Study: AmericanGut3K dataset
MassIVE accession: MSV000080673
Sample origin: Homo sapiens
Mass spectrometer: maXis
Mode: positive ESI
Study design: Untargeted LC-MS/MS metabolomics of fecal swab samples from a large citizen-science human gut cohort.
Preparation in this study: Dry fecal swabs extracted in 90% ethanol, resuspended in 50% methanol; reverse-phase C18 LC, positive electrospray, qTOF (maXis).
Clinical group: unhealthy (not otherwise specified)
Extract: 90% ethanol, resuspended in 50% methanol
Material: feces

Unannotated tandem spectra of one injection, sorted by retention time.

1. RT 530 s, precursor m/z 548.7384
"mz","RelativeIntensity"
"87.0430","1008"
"117.0903","7548"
"137.1059","1216"
"146.1140","1388"
"157.1211","1350"
"175.1334","9999"
"204.1571","1559"
"233.1749","3991"
"311.2948","1958"
"546.4519","1027"

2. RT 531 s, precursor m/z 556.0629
"mz","RelativeIntensity"
"81.0314","3632"
"115.0750","1832"
"117.0908","9999"
"124.0897","1769"
"175.1324","7011"
"215.1466","6269"
"227.1976","2444"
"233.1749","5532"
"505.3484","2058"
"553.3992","2766"

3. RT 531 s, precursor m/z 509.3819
"mz","RelativeIntensity"
"99.0802","1109"
"131.0298","837"
"151.0969","724"
"175.1329","815"
"228.2047","2014"
"254.2573","1063"
"256.2690","1719"
"284.2923","1131"
"490.4641","927"
"509.3888","9999"

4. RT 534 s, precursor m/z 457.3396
"mz","RelativeIntensity"
"109.1020","9999"
"155.0067","5571"
"179.1087","4098"
"185.1280","3442"
"219.2123","3770"
"239.0049","3442"
"270.2423","3442"
"289.1530","3934"
"306.3774","5243"
"455.2263","4920"

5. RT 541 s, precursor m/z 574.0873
"mz","RelativeIntensity"
"117.0914","9999"
"157.1244","1348"
"175.1346","4799"
"215.1455","1789"
"233.1729","3601"
"244.1694","2252"
"291.2102","1937"
"571.4219","4885"
"572.0309","1684"
"572.4236","1600"

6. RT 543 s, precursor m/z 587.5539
"mz","RelativeIntensity"
"87.0446","1600"
"227.1936","960"
"255.2351","2048"
"283.2703","1184"
"558.0093","1695"
"567.5426","1104"
"585.4097","1983"
"585.4693","2705"
"586.0491","4704"
"587.5463","9999"

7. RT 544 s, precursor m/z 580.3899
"mz","RelativeIntensity"
"81.0313","1993"
"117.0929","3086"
"227.2024","1907"
"256.2339","1247"
"273.1912","1473"
"282.2801","1525"
"310.3065","1473"
"324.2852","1507"
"564.5477","1698"
"580.3869","9999"

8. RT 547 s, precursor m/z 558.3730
"mz","RelativeIntensity"
"87.0410","1963"
"117.0912","2477"
"124.0857","3457"
"204.1573","2242"
"227.2039","1915"
"264.2784","2336"
"423.1914","2009"
"555.3650","1869"
"556.3817","2710"
"558.3762","9999"

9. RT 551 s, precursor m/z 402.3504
"mz","RelativeIntensity"
"121.0646","809"
"136.0513","1550"
"137.0597","2181"
"138.0689","1056"
"164.0866","686"
"177.0934","3017"
"178.0957","631"
"191.1048","590"
"400.3136","659"
"402.3497","9999"

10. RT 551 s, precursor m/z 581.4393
"mz","RelativeIntensity"
"581.4397","9999"

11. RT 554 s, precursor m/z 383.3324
"mz","RelativeIntensity"
"98.0675","1186"
"109.0874","961"
"130.1225","1474"
"155.0829","865"
"174.1423","897"
"200.1365","1089"
"246.0652","2307"
"298.0314","1089"
"338.3399","2115"
"383.3355","9999"

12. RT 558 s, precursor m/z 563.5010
"mz","RelativeIntensity"
"281.2953","1546"
"282.2809","9999"
"283.2865","1899"
"299.3062","1343"
"309.3289","1465"
"310.3131","7421"
"311.3180","2265"
"327.3408","2795"
"560.3786","1113"
"561.3212","5727"

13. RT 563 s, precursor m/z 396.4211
"mz","RelativeIntensity"
"81.0705","318"
"97.0652","472"
"109.0667","801"
"111.1158","351"
"173.1801","406"
"200.2029","340"
"228.2298","384"
"256.2703","417"
"271.1671","329"
"396.4236","9999"

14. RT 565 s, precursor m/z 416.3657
"mz","RelativeIntensity"
"135.0798","475"
"135.1186","389"
"150.0691","1504"
"151.0754","7138"
"176.0807","432"
"177.0901","1072"
"191.1060","1885"
"205.1227","640"
"414.4131","389"
"416.3655","9999"

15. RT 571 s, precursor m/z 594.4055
"mz","RelativeIntensity"
"87.0430","1597"
"309.3278","704"
"310.3050","1236"
"311.2952","1001"
"313.2738","626"
"327.3394","908"
"352.2609","814"
"591.4064","657"
"592.3595","845"
"594.4039","9999"

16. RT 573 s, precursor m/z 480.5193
"mz","RelativeIntensity"
"97.1041","679"
"98.9839","2275"
"193.0818","440"
"200.1372","569"
"256.2543","660"
"268.1754","404"
"301.2518","477"
"397.3493","404"
"435.3683","385"
"480.5177","9999"

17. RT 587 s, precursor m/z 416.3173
"mz","RelativeIntensity"
"80.9473","936"
"119.0873","2485"
"213.1666","1462"
"239.2396","906"
"245.1921","1433"
"320.2202","936"
"323.2852","1578"
"341.2817","3449"
"414.3195","1286"
"416.3127","9999"

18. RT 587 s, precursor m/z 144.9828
"mz","RelativeIntensity"
"99.3034","361"
"102.3037","323"
"121.6684","271"
"121.9664","9999"
"122.2805","335"
"131.9600","1651"
"144.9819","4877"

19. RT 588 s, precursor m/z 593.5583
"mz","RelativeIntensity"
"121.0966","2663"
"167.1429","1787"
"247.2370","1693"
"310.3116","1442"
"311.2934","9999"
"312.2986","1599"
"352.2505","2163"
"591.3678","1755"
"591.4520","2413"
"591.4803","2037"

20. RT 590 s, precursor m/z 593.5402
"mz","RelativeIntensity"
"97.0991","644"
"247.2437","1628"
"248.2425","633"
"265.2553","1731"
"310.3196","984"
"311.2950","9999"
"312.2953","701"
"590.5227","984"
"591.3608","701"
"591.4524","984"

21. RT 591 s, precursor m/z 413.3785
"mz","RelativeIntensity"
"97.0649","925"
"107.0844","925"
"109.0652","1329"
"119.0832","1069"
"135.0847","838"
"142.0732","925"
"271.1817","1214"
"396.3824","867"
"411.3613","809"
"413.3742","9999"

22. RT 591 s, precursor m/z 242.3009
"mz","RelativeIntensity"
"85.1006","9999"
"95.0878","1857"
"142.9377","1857"
"181.1909","1857"
"182.0527","2071"
"184.2026","2500"
"196.8719","3142"

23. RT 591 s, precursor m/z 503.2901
"mz","RelativeIntensity"
"198.9747","597"
"207.0079","416"
"260.1581","759"
"264.2674","543"
"323.2917","380"
"445.2415","561"
"457.2779","759"
"500.3586","995"
"501.3491","1266"
"503.2845","9999"

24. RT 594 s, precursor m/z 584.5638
"mz","RelativeIntensity"
"280.3003","2641"
"298.3133","5346"
"316.3272","3332"
"548.5361","4968"
"566.5465","6762"
"567.5594","5532"
"581.9808","1540"
"582.2837","1824"
"582.3696","1698"
"584.5684","9999"

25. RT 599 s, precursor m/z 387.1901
"mz","RelativeIntensity"
"175.1079","1525"
"182.0906","2119"
"283.1677","2289"
"295.1817","2034"
"304.2202","2034"
"341.1939","3561"
"370.2643","2373"
"379.7358","1441"
"385.2126","2289"
"385.2509","9999"

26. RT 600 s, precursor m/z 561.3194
"mz","RelativeIntensity"
"252.2720","764"
"264.2696","9999"
"265.2740","1472"
"282.2826","1171"
"528.5147","669"
"546.5261","5024"
"547.5277","879"
"559.3818","2890"
"559.5214","416"
"561.3213","3359"

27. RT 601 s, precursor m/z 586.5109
"mz","RelativeIntensity"
"87.0450","921"
"163.1457","921"
"175.1353","1053"
"264.2808","768"
"393.9712","811"
"568.4136","899"
"572.5394","1798"
"583.3823","811"
"584.5797","899"
"586.5190","9999"

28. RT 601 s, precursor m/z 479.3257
"mz","RelativeIntensity"
"98.9843","6254"
"116.9944","1420"
"124.9364","1361"
"125.1328","513"
"267.1751","789"
"311.1340","2110"
"436.3502","513"
"437.0070","552"
"438.9607","572"
"479.3262","9999"

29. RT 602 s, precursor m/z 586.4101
"mz","RelativeIntensity"
"133.0870","1247"
"183.1751","1125"
"255.2392","973"
"293.1392","1095"
"305.2504","1672"
"531.3980","1307"
"558.0195","1551"
"583.4672","1095"
"584.4864","1581"
"586.4096","9999"

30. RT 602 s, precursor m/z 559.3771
"mz","RelativeIntensity"
"87.0416","649"
"252.2668","637"
"252.2934","462"
"264.2690","1648"
"389.3095","349"
"399.2306","387"
"515.3225","1048"
"516.3246","387"
"557.3649","836"
"559.3796","9999"

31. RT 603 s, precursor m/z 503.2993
"mz","RelativeIntensity"
"228.1468","5677"
"311.2958","6912"
"341.1959","4445"
"361.3146","3950"
"371.3588","4073"
"400.2375","3704"
"457.2780","4073"
"461.3044","4073"
"501.2983","5557"
"501.3683","9999"

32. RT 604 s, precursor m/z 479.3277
"mz","RelativeIntensity"
"98.9849","7480"
"100.9833","534"
"158.1666","655"
"183.2101","448"
"255.2388","465"
"285.0145","534"
"311.1374","1138"
"436.3554","552"
"476.2771","534"
"479.3242","9999"

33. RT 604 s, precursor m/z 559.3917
"mz","RelativeIntensity"
"87.0426","5300"
"124.0875","9999"
"161.1144","2799"
"228.1194","4100"
"335.9477","4199"
"371.0767","3198"
"479.3264","3400"
"516.0067","2900"
"556.4077","3198"
"556.4343","3299"

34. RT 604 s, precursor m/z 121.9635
"mz","RelativeIntensity"
"106.9256","654"
"121.9649","9999"

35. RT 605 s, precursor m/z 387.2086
"mz","RelativeIntensity"
"77.0029","2275"
"111.1138","1677"
"179.1155","1557"
"255.0546","1078"
"259.0633","1317"
"283.1508","1916"
"341.1956","6346"
"369.1591","1736"
"383.7380","1257"
"385.2597","9999"

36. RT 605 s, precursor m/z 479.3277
"mz","RelativeIntensity"
"87.0425","782"
"98.9837","3908"
"189.1687","674"
"283.1727","889"
"310.3044","674"
"311.1387","782"
"435.3624","1159"
"465.2428","916"
"476.3143","701"
"479.3261","9999"

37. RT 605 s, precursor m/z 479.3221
"mz","RelativeIntensity"
"80.9744","533"
"98.9835","4526"
"182.0572","613"
"267.1713","1067"
"427.7484","514"
"435.2701","514"
"435.3684","691"
"476.3134","613"
"476.4467","533"
"479.3256","9999"

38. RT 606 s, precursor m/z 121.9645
"mz","RelativeIntensity"
"98.9484","522"
"121.9658","9999"

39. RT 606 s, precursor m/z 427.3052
"mz","RelativeIntensity"
"160.0745","864"
"165.0970","919"
"189.1132","724"
"219.1396","668"
"310.2227","696"
"319.2975","641"
"369.2353","585"
"391.2629","585"
"409.2445","724"
"427.3026","9999"

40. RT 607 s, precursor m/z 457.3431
"mz","RelativeIntensity"
"201.1396","586"
"233.2235","653"
"331.1772","586"
"337.2459","698"
"338.1288","540"
"345.1337","540"
"355.3350","630"
"411.8849","653"
"455.3362","1329"
"457.3406","9999"

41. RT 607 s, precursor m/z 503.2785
"mz","RelativeIntensity"
"167.1095","2660"
"176.0336","3404"
"241.2613","4150"
"247.1709","2766"
"438.4340","3404"
"457.2781","4150"
"500.4640","3509"
"501.2850","5105"
"501.3333","4362"
"501.3788","9999"

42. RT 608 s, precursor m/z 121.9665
"mz","RelativeIntensity"
"121.0403","404"
"121.9673","9999"
"122.0767","766"
"122.0971","3191"

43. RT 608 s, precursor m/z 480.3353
"mz","RelativeIntensity"
"98.9845","3274"
"226.2121","2586"
"267.1768","1839"
"283.1960","2241"
"295.0668","1839"
"311.0791","2471"
"315.1870","2012"
"451.0670","2586"
"461.0087","3044"
"480.3301","9999"

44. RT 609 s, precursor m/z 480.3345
"mz","RelativeIntensity"
"98.9829","9254"
"100.9945","4195"
"124.9376","5800"
"171.1740","3454"
"228.9003","4813"
"294.1841","4318"
"311.2932","9254"
"425.7850","3948"
"477.3176","5431"
"480.3315","9999"

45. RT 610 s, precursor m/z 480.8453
"mz","RelativeIntensity"
"124.9378","934"
"238.9916","997"
"294.2907","1526"
"311.2948","934"
"338.7004","1090"
"393.7219","1308"
"427.1373","997"
"468.2732","934"
"479.2455","1714"
"479.3216","9999"

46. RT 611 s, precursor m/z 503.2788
"mz","RelativeIntensity"
"111.0792","438"
"205.0473","471"
"293.2507","488"
"357.1940","657"
"399.2299","993"
"457.2893","1229"
"501.2769","909"
"501.3751","539"
"501.4039","690"
"503.2843","9999"

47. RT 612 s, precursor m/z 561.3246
"mz","RelativeIntensity"
"124.0825","710"
"264.2664","710"
"282.2782","891"
"469.1841","680"
"515.3261","951"
"559.3181","846"
"559.3836","8339"
"559.5000","1208"
"559.5426","801"
"561.3303","9999"

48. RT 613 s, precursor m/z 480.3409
"mz","RelativeIntensity"
"109.1020","6429"
"116.9967","6907"
"142.9509","5951"
"276.8652","6907"
"295.0685","6668"
"311.1330","9999"
"311.2921","8331"
"417.2113","6429"
"466.8532","8331"
"476.3000","9521"

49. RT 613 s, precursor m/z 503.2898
"mz","RelativeIntensity"
"168.0734","5374"
"241.1021","3500"
"283.2734","2875"
"399.2325","7497"
"415.2236","3374"
"457.2816","9999"
"458.2918","4875"
"500.2246","2999"
"500.3536","3748"
"501.3246","5374"

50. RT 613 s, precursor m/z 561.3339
"mz","RelativeIntensity"
"95.0834","424"
"169.1291","509"
"171.1422","410"
"282.2824","509"
"361.2622","679"
"501.9375","552"
"515.3244","1244"
"559.3806","9999"
"559.4726","438"
"559.5223","1655"

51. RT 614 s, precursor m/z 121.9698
"mz","RelativeIntensity"
"121.9663","9999"
"122.0965","1737"

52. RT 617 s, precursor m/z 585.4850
"mz","RelativeIntensity"
"225.9383","654"
"227.2043","1069"
"247.2124","594"
"285.2292","693"
"582.3671","1485"
"582.4253","1188"
"582.4700","654"
"582.9493","950"
"583.3913","1109"
"585.4908","9999"

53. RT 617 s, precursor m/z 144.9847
"mz","RelativeIntensity"
"121.9666","9999"
"123.9645","243"
"131.9617","1994"
"144.9814","3454"

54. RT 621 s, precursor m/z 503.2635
"mz","RelativeIntensity"
"239.2219","3636"
"341.1681","4726"
"341.1880","4545"
"354.2344","6544"
"399.2166","3636"
"400.2568","9999"
"437.1835","4545"
"457.2728","9275"
"500.3326","3998"
"501.3456","9090"

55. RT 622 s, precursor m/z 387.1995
"mz","RelativeIntensity"
"82.9448","631"
"99.1167","607"
"107.0902","461"
"137.0950","655"
"296.2534","413"
"341.1927","1068"
"342.2037","704"
"352.2386","510"
"385.2607","4902"
"387.1992","9999"

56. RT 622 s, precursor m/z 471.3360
"mz","RelativeIntensity"
"99.9604","9653"
"155.0711","9999"
"215.1872","5860"
"255.2345","7933"
"337.1618","7242"
"401.1987","6205"
"417.3268","7242"
"425.2967","9308"
"433.8404","6551"
"454.9561","9653"

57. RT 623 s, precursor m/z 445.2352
"mz","RelativeIntensity"
"321.0922","1984"
"328.0348","2222"
"332.2269","2142"
"341.1942","4522"
"345.6510","2301"
"389.7112","2459"
"390.2274","2856"
"399.2278","6825"
"443.2948","9286"
"443.3322","9999"

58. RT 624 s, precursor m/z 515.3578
"mz","RelativeIntensity"
"89.0606","574"
"176.0379","500"
"184.1243","537"
"254.2022","593"
"469.3254","778"
"473.3748","537"
"512.5051","518"
"513.3361","1019"
"513.8130","518"
"515.3522","9999"

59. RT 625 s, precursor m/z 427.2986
"mz","RelativeIntensity"
"165.0896","407"
"173.1295","588"
"219.1368","453"
"313.9975","430"
"362.9499","588"
"363.4456","475"
"420.4251","520"
"424.4045","498"
"425.2586","679"
"427.3043","9999"

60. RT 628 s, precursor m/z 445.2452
"mz","RelativeIntensity"
"85.1012","477"
"236.9899","561"
"297.1305","449"
"360.1175","365"
"399.2479","715"
"400.2544","533"
"443.2677","673"
"443.2928","743"
"443.3376","2047"
"445.2419","9999"
